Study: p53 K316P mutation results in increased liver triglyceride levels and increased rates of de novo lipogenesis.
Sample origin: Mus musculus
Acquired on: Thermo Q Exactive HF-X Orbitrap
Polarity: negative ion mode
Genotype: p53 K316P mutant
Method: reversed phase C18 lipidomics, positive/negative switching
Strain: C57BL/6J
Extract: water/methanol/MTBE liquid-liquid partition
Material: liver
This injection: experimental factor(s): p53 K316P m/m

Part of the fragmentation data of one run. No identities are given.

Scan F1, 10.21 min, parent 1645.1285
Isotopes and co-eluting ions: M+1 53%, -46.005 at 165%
134.9847	2
142.6208	1
152.9950	46
181.3914	1
283.2643	100
284.2682	19
302.1877	3
303.2328	15
304.2361	3
419.2570	24
420.2605	6
437.2664	10
438.2697	3
439.2265	3
723.4989	12
724.4977	10
810.5357	1

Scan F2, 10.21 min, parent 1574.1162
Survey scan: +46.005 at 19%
140.0109	7
196.0372	5
231.6224	1
255.2332	48
277.2162	2
279.2332	64
281.2143	1
281.2487	26
283.2634	3
287.2404	1
303.2331	4
304.2362	3
305.2487	100
329.2499	3
434.2690	1
452.2796	4
478.2944	2
740.5233	18
762.3663	1
843.5138	1
897.8218	1
1434.5619	1

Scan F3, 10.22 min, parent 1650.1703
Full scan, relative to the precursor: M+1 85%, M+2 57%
152.9932	3
168.0422	8
186.6230	2
224.0669	2
229.1972	3
242.6225	3
255.2330	3
269.2489	39
279.2330	100
281.2487	3
283.2682	41
293.2483	3
302.2373	8
327.2322	34
350.8891	2
508.3442	4
712.8426	4
756.5565	21
818.5714	20

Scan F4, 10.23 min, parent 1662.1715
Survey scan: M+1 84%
168.0423	14
255.2326	23
277.2172	65
279.2336	14
281.2496	6
283.2668	100
303.2337	13
305.2483	57
327.2326	66
423.0526	6
508.3387	8
768.5569	37
786.1105	7
818.5788	32

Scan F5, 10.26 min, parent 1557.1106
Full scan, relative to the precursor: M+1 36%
135.7956	2
137.1857	2
140.0112	6
196.0368	5
239.2378	5
257.4125	2
259.2433	10
290.4044	2
293.7495	2
303.2329	100
304.2367	23
334.6567	2
370.8669	2
418.2709	5
436.2818	16
437.2841	5
624.7344	2
722.5114	9
723.5182	9
773.0406	2
906.0547	2

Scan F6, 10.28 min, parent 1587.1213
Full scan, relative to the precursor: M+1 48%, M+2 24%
123.5660	2
130.2963	2
140.0113	7
146.4200	2
196.0371	5
213.6312	2
259.2434	7
260.2471	2
269.2489	69
270.2529	10
279.2317	3
302.2421	6
303.2329	100
304.2357	22
466.2941	8
604.4868	2
712.1166	3
752.5256	10
753.5220	5
989.6996	2
1202.2195	2

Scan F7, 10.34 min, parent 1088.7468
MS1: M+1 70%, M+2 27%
117.9877	28
143.1183	73
144.1017	31
155.0818	62
186.1245	56
197.1295	100
418.8265	26
508.3496	36
579.2324	23
709.6828	33

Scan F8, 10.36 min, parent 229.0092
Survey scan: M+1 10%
229.0091	100

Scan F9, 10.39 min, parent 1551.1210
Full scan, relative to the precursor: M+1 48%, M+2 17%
140.0109	11
141.7956	4
196.0373	8
229.1961	8
252.6325	4
283.2672	100
284.2678	14
302.1893	13
327.2340	64
328.2363	14
480.3093	11
568.5093	5
758.2720	5
790.5377	9
791.5419	13
1057.6073	4

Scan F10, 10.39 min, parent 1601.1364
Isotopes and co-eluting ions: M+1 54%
124.4587	2
140.0112	11
167.7910	2
196.0384	9
229.1962	6
276.8673	2
283.2680	100
284.2710	22
302.1836	4
327.2335	69
328.2373	19
353.2524	2
377.7680	2
449.7779	2
462.3020	3
480.3113	12
481.3124	3
712.3804	3
790.5427	14
791.5435	10
970.5569	2
1415.4943	2

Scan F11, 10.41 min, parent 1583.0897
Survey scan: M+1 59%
140.0114	11
160.4080	3
196.0384	7
229.1954	6
260.9614	3
283.2680	100
284.2729	20
302.1844	9
327.2336	65
328.2382	24
411.1587	3
480.3134	10
712.5379	6
790.5365	12
791.5416	13

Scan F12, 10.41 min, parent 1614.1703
127.1803	2
128.5167	2
135.4430	2
168.0427	5
224.0699	5
255.2332	42
259.2427	5
281.2491	100
283.2646	44
302.2416	5
303.2336	72
303.2729	4
325.3032	2
480.3127	2
508.3428	5
744.5572	25
794.5676	20
975.5839	2
1013.8080	2
1164.7466	2

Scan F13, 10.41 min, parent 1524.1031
122.0005	3
140.0111	10
157.2256	3
196.0385	8
229.1968	6
255.2334	4
279.2316	3
283.2358	4
283.2683	100
285.8151	3
327.2332	82
330.5849	3
455.3978	3
462.3001	3
480.3109	16
790.5449	27

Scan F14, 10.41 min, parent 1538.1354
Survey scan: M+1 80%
168.0431	3
224.0701	2
255.2333	100
269.2499	2
279.2322	7
281.2491	58
302.2379	3
480.3134	3
481.8229	1
711.4381	2
718.5400	12
744.5591	12

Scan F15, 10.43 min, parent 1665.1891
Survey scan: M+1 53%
146.6397	1
149.7143	1
160.2309	1
168.0426	6
176.2244	1
185.9938	1
205.1979	2
224.0694	5
242.0802	2
259.2433	8
283.2645	68
284.2675	13
302.2373	4
303.2330	100
304.2362	18
316.2909	1
508.3440	8
794.5709	20
795.5776	12
1098.6375	2

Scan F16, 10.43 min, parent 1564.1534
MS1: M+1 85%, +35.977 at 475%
168.0424	2
224.0680	2
255.2331	41
281.2487	100
302.1835	1
480.3076	3
712.7109	1
744.5551	20

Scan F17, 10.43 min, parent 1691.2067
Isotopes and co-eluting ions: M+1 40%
128.5824	2
150.1243	2
168.0420	6
224.0683	7
259.2424	7
283.2645	67
284.2680	12
302.1888	4
303.2330	100
304.2367	24
309.2796	25
310.2848	6
329.2491	22
330.2527	5
493.3137	3
508.3394	6
726.9711	2
794.5725	9
795.5693	8
820.5848	13
821.5927	12
911.0363	3

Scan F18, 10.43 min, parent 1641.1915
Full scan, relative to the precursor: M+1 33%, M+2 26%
168.0425	5
224.0700	4
255.2335	11
279.2345	4
281.2488	100
282.2513	21
283.2648	30
284.2682	6
302.2379	4
303.2333	43
304.2351	9
309.2787	9
329.2466	8
508.3407	3
744.5554	5
745.5563	3
770.5722	5
771.5729	6
794.5704	7
795.5756	6
820.5840	5
821.5740	3

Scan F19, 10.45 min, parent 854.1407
60.9974	14
156.8401	8
184.2121	9
283.2637	72
303.2329	100
552.0228	9
816.0001	13

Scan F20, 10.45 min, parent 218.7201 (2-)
51.9503	32
53.1292	31
60.6462	63
63.6899	36
130.9909	35
170.9861	69
178.9923	79
198.9809	100
198.9982	71
208.0398	32

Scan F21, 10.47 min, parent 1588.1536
113.3352	2
124.9463	2
148.5589	2
168.0429	6
222.3954	2
255.2329	100
259.2429	4
283.2643	28
303.2332	47
317.8079	2
508.3437	3
718.5383	17
794.5709	12

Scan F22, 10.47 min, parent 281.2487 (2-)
61.0010	1
61.0041	1
240.9889	2
260.9986	1
281.2486	100
302.2399	1

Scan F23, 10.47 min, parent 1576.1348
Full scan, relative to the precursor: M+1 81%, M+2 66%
112.2476	7
129.0748	8
140.0110	18
196.0368	13
255.2331	63
281.2476	14
283.2671	100
298.5320	7
302.2372	24
303.2336	61
305.2479	18
309.2820	13
327.2334	56
331.2636	86
480.3094	17
766.5365	24
790.5287	17

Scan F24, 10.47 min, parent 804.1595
60.9943	9
130.9604	4
255.2328	43
281.2488	100
642.6015	5

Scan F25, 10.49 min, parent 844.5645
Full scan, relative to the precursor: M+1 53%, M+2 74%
60.9978	20
133.1602	11
283.2628	66
303.2337	100
373.4152	12

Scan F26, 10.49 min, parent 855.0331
60.9545	16
214.9025	53
214.9275	20
283.2639	62
302.2339	16
303.2330	100

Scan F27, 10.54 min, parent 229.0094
229.0094	100

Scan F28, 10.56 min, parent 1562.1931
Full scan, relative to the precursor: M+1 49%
168.0424	79
221.8084	4
279.2326	39
280.2365	9
281.2478	4
283.2652	14
300.1905	6
302.2408	8
316.9692	4
329.2492	6
338.1322	4
649.3189	4
715.5766	100
716.5805	73
1062.7531	4
1543.7642	4

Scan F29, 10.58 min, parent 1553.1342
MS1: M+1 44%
140.0107	8
150.9894	2
173.8087	2
192.5965	2
196.0370	7
205.1963	2
208.2581	2
259.2425	6
283.2643	67
284.2668	15
303.2330	100
304.2361	23
418.4828	2
480.3095	7
481.3141	2
766.5396	11
767.5433	8
1242.8326	2
1521.4125	2

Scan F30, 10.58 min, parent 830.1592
61.0044	15
138.8402	6
279.2328	100
283.2640	33
302.2504	10
596.4141	6
712.9707	12

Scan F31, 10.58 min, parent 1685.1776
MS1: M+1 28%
135.0483	14
279.2327	100
279.6479	13
283.2646	45
302.1909	55
340.9508	14
346.9197	13
713.0358	21
770.5607	19
771.5727	17
858.7515	15
1047.8513	13

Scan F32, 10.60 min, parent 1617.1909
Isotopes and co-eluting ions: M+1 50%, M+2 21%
168.0430	3
224.0690	2
279.2335	100
280.2370	20
283.2648	38
284.2695	8
508.3438	3
635.2960	1
770.5729	19
771.5768	14

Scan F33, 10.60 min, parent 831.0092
60.9933	5
60.9964	9
68.0981	5
224.1313	5
279.2334	100
283.2657	37
303.0001	5

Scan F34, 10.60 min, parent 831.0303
61.0026	10
78.9583	6
79.9454	4
168.0419	5
268.9191	5
279.2334	100
280.2374	8
283.2650	33
442.9311	4
614.3696	5
710.8205	9

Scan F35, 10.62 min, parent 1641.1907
150.3663	3
168.0431	6
176.0701	3
224.0701	7
259.2443	3
279.1391	4
279.2329	100
279.2674	6
280.2369	20
283.2648	81
284.2673	14
303.2328	63
304.2368	15
363.3677	3
508.3433	9
638.0124	3
713.0915	3
770.5758	16
771.5721	11
794.5717	11
795.5697	9
977.5460	3

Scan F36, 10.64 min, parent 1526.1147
140.0108	7
196.0373	5
205.1960	3
250.9906	2
255.2317	2
259.2421	8
281.2487	2
283.2641	64
284.2682	2
293.3234	1
302.2383	4
303.2328	100
304.2372	2
423.9494	2
462.3026	2
480.3108	9
530.0858	1
711.3506	2
766.5420	14
782.2108	2
782.6063	2
805.1906	1

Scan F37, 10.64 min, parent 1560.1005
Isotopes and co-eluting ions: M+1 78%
111.2074	2
140.0108	11
158.1221	2
196.0372	7
232.3444	3
259.2430	7
283.2297	5
283.2642	77
284.2674	4
302.2482	4
303.2330	100
309.2794	23
329.2480	35
442.1458	3
480.3091	10
766.5347	9
792.5537	11
1058.0649	3
1067.3416	3
1114.8950	3

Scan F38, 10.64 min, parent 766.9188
78.9579	20
140.0112	13
196.0372	13
217.1384	33
217.1569	7
259.2446	9
283.2639	99
284.2670	10
303.2322	100
304.2378	12
565.4419	7
709.2604	8

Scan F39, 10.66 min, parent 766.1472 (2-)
114.7834	2
140.0108	6
147.1400	2
169.5556	2
196.0376	6
205.1955	3
225.7584	2
232.8720	2
259.2430	10
283.2644	75
302.2376	7
303.2331	100
408.2980	2
480.3095	6
635.7189	3
1124.0713	3

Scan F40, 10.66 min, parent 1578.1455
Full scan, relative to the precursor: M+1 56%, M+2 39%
140.0105	9
152.9949	2
196.0371	7
259.2433	8
260.2451	2
283.2642	80
284.2671	16
285.2649	2
303.2328	100
304.2362	29
305.2407	4
309.2797	7
329.2487	18
419.2564	2
462.2975	2
480.3075	8
766.5392	10
767.5295	4
768.5410	3
792.5530	5
882.5087	2
1284.4580	2

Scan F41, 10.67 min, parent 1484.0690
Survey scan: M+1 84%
103.9052	3
140.0112	7
196.0374	7
205.1953	3
218.8246	7
253.2173	10
255.2329	58
259.2429	5
281.2488	100
281.2829	6
283.2643	70
303.2330	94
452.2774	4
480.3119	6
494.7165	3
565.5978	3
716.5243	11
766.5372	9
825.9654	3
833.5385	3
915.9079	3

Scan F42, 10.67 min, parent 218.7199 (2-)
50.7132	44
60.6460	61
64.3600	45
89.7172	51
94.6232	45
127.1928	44
198.9817	100

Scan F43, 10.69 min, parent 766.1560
59.0127	7
61.0025	15
61.0057	7
78.9583	9
103.0002	7
140.0112	12
196.0375	10
283.2641	80
302.2435	11
303.2332	100
401.4910	7
480.3060	7
711.3038	11

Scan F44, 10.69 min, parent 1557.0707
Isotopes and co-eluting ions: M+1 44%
122.0001	2
132.4628	2
140.0110	8
148.3302	1
154.1891	2
196.0374	6
205.1970	2
259.2432	7
260.2470	3
279.2337	2
283.2650	68
284.2677	20
285.2702	2
302.2388	3
303.2333	100
304.2368	31
305.2419	3
477.8384	2
480.3086	5
683.2345	2
766.5424	8
767.5385	6

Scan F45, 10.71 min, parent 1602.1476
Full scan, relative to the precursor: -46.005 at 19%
126.4498	2
140.0109	8
184.4493	1
196.0373	4
205.1935	2
217.1512	2
229.1941	1
232.6493	2
259.2444	9
283.2643	70
302.1895	3
303.2329	100
314.8066	1
480.3109	9
690.9860	1
756.7544	2
766.5366	14
1527.4120	2

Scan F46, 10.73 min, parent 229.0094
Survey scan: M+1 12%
229.0094	100

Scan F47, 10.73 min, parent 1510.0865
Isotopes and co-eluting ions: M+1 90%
109.9938	4
140.0112	10
180.3659	3
196.0375	9
255.2331	12
259.2449	5
273.8556	4
279.2332	83
281.2486	31
283.2648	99
302.2365	15
303.2334	100
303.2726	6
307.2642	27
353.9060	4
458.8986	4
480.3068	9
511.7310	4
712.9342	4
742.5419	12
766.5377	11

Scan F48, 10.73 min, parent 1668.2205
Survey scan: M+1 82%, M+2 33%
120.0764	1
139.1217	1
149.1221	1
168.0430	3
208.0266	1
224.0682	3
244.6904	1
279.2342	6
280.2369	2
283.2648	51
284.2692	3
289.8202	1
303.2339	3
305.2491	100
321.1863	1
329.2505	2
490.3290	2
508.3403	5
710.1182	1
712.9786	1
716.1896	1
796.5881	23

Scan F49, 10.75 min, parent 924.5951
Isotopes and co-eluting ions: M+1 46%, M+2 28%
105.9979	7
112.9845	100
170.7977	7
301.3668	7
704.5639	8

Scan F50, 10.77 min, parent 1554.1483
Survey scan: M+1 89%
140.0108	3
196.0376	3
279.2330	100
283.2642	39
303.2331	2
304.2378	1
480.3082	4
742.5414	11

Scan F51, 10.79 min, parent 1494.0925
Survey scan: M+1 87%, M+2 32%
140.0104	7
161.1289	3
196.0368	4
279.2328	100
283.2642	41
331.2643	90
418.2749	3
436.2805	5
478.0718	3
522.4755	3
547.3101	3
571.0684	3
742.5370	7
750.5421	9
750.8895	3
1155.2729	4

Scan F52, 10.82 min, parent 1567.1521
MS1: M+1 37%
120.3457	2
140.0110	5
141.7871	2
196.0372	3
226.7590	2
279.2331	100
280.2365	23
283.2642	42
284.2687	10
303.2335	8
304.2362	2
316.1036	2
332.6654	2
449.5467	2
469.1246	2
480.3104	3
711.8870	3
742.5370	7
743.5410	4

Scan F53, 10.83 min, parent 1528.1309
140.0110	4
196.0376	3
279.2330	100
280.2380	2
281.2475	2
283.2642	37
283.2997	2
331.2636	2
376.3205	1
480.3077	3
742.5384	10

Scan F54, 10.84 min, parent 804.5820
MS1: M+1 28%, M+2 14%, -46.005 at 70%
60.9990	10
64.9441	8
79.9706	6
224.0736	6
255.2325	35
281.2487	100
283.2387	8
297.2791	23
327.2304	11
502.5851	7
547.4296	8
675.1776	8
709.9383	8
747.6679	8
800.0912	7

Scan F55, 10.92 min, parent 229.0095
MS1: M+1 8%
229.0094	100

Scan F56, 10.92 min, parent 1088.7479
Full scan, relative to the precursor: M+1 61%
101.0709	34
109.9560	24
126.0918	22
143.1182	56
155.0824	56
158.1257	23
186.1238	48
197.1297	100
256.2038	50
261.9032	26
302.2401	42
345.9722	23
501.0200	25
705.4329	33
794.9489	33
811.3404	27
881.7488	27
1088.7629	39

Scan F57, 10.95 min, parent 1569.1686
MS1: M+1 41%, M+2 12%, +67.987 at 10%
119.8028	2
127.6602	3
140.0108	7
194.5905	2
196.0370	4
203.2292	3
236.1991	3
283.2640	49
284.2683	13
287.2411	3
303.2296	3
305.2488	100
306.2516	29
321.2732	2
480.3092	5
481.3148	3
768.5515	7
769.5556	8
820.7397	3

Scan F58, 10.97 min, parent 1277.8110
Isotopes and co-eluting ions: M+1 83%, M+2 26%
116.0340	21
154.0507	14
158.0458	34
166.0059	12
306.0821	100
489.2881	13
694.4359	14

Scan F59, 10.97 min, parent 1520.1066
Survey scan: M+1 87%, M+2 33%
140.0111	7
196.0375	12
209.2713	5
246.6750	4
283.2644	50
290.0381	5
303.2332	92
304.2349	6
305.2487	100
305.2877	4
317.1375	4
361.7997	5
464.3118	15
495.7908	6
507.2097	5
710.3633	6
745.4562	5
750.5429	12
768.5527	16

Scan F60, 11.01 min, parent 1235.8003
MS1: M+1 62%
87.0075	58
113.9365	6
126.0546	7
142.0505	14
145.9117	6
174.0123	6
185.0953	7
290.0884	100
340.7397	7
342.1402	8
563.0243	7
754.4813	7
905.8144	6
965.3558	7
1235.7981	10

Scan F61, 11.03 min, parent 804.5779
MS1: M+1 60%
60.9973	14
117.0985	6
255.2316	41
281.2487	100
378.8454	7
433.4176	7
736.1865	8
748.6899	8

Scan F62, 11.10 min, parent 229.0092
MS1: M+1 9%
229.0091	100

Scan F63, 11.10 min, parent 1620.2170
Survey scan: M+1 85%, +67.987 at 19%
140.1393	2
168.0426	5
182.8229	2
255.2329	14
267.9024	2
279.2323	3
281.2487	100
283.2643	36
302.1914	7
309.2801	16
310.8586	2
331.2638	2
508.3433	3
539.0413	2
711.3008	3
711.4219	2
772.5875	22
1128.7402	2
